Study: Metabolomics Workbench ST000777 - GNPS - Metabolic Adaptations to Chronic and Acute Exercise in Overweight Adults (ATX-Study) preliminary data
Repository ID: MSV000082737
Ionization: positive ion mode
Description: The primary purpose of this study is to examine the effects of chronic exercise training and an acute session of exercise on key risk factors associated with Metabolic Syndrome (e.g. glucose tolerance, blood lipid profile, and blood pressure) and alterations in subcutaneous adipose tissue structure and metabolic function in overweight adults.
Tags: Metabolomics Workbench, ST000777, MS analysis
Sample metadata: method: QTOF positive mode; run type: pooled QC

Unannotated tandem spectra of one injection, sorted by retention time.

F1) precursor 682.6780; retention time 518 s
m/z	Relative
59.0616	29
264.2710	218
383.3059	150
383.3397	112
411.3474	194
437.3784	80
439.3627	40
465.3916	69
465.4083	124
493.4008	42
493.4294	382
496.2585	71
497.2806	341
553.3169	90
553.3370	539
577.5038	138
579.5424	92
609.3823	487
609.4039	582
619.6216	999
665.4412	575
665.4596	887
682.6732	474

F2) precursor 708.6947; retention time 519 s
m/z	Relative
317.1920	88
340.2931	15
386.3493	190
411.3459	118
463.3705	18
491.4354	37
519.4581	38
548.4710	58
575.5026	40
593.5099	81
593.5377	131
593.5845	101
607.3879	88
663.4543	274
663.4800	64
673.5612	43
673.5934	64
691.4517	109
691.4886	94
691.5807	65
708.6953	999

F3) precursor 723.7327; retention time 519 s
m/z	Relative
88.1135	255
135.1185	7
147.1190	8
162.1379	8
215.1778	6
244.2171	6
247.2427	6
264.2690	43
287.2719	7
301.2200	9
302.2157	6
319.2252	9
337.2390	7
355.1892	18
369.2035	14
369.3511	151
370.3557	191
580.5281	5
588.6171	12
607.3813	8
607.4023	15
608.5704	14
618.6210	155
624.6337	18
636.6270	40
636.6501	21
663.4501	53
670.5585	16
688.5730	17
688.6067	8
706.4975	11
706.5247	7
706.5814	11
723.7341	999

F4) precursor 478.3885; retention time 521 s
m/z	Relative
88.1133	885
478.3926	999

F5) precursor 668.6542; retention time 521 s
m/z	Relative
184.0671	11
264.2614	16
282.2784	42
297.2755	53
300.2927	39
318.2995	35
368.3935	54
369.2933	11
395.3223	22
632.6417	35
633.5640	164
650.6492	372
659.6161	29
668.6564	999

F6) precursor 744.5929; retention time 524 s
m/z	Relative
184.0730	999
354.2583	231
369.3427	472
425.3898	84
603.5321	502
662.5325	421
691.5084	108
727.5556	496

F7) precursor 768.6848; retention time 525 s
m/z	Relative
88.1132	209
89.1153	22
184.0728	36
184.0890	12
282.2765	26
361.2721	5
389.3027	22
467.3738	23
495.4102	31
545.4468	15
579.5179	5
627.5295	12
627.5444	5
768.6815	999

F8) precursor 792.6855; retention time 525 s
m/z	Relative
88.1131	192
184.0773	67
308.2913	42
310.3043	85
310.3193	24
385.2702	63
402.2093	27
439.3415	7
603.5268	25
605.5449	17
607.5610	17
651.5110	122
732.6323	9
774.5519	38
792.6799	999

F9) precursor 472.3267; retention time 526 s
m/z	Relative
73.0311	30
89.0625	20
121.0625	23
165.0839	72
277.2148	23
315.1808	351
315.2017	25
369.2035	27
414.2624	43
427.3094	87
472.3239	999

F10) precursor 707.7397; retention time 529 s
m/z	Relative
88.1113	999
184.0726	255
370.3381	125
370.3653	250
413.2677	132
434.3229	271
608.6435	361
672.5914	168
690.6149	384
690.6508	171
707.7357	938

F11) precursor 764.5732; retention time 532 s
m/z	Relative
88.1140	9
102.1312	33
184.0720	21
319.1268	7
327.2947	7
468.3635	17
579.5374	312
579.5830	18
623.4835	7
764.5767	999

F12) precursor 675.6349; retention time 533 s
m/z	Relative
184.0803	18
675.6329	999
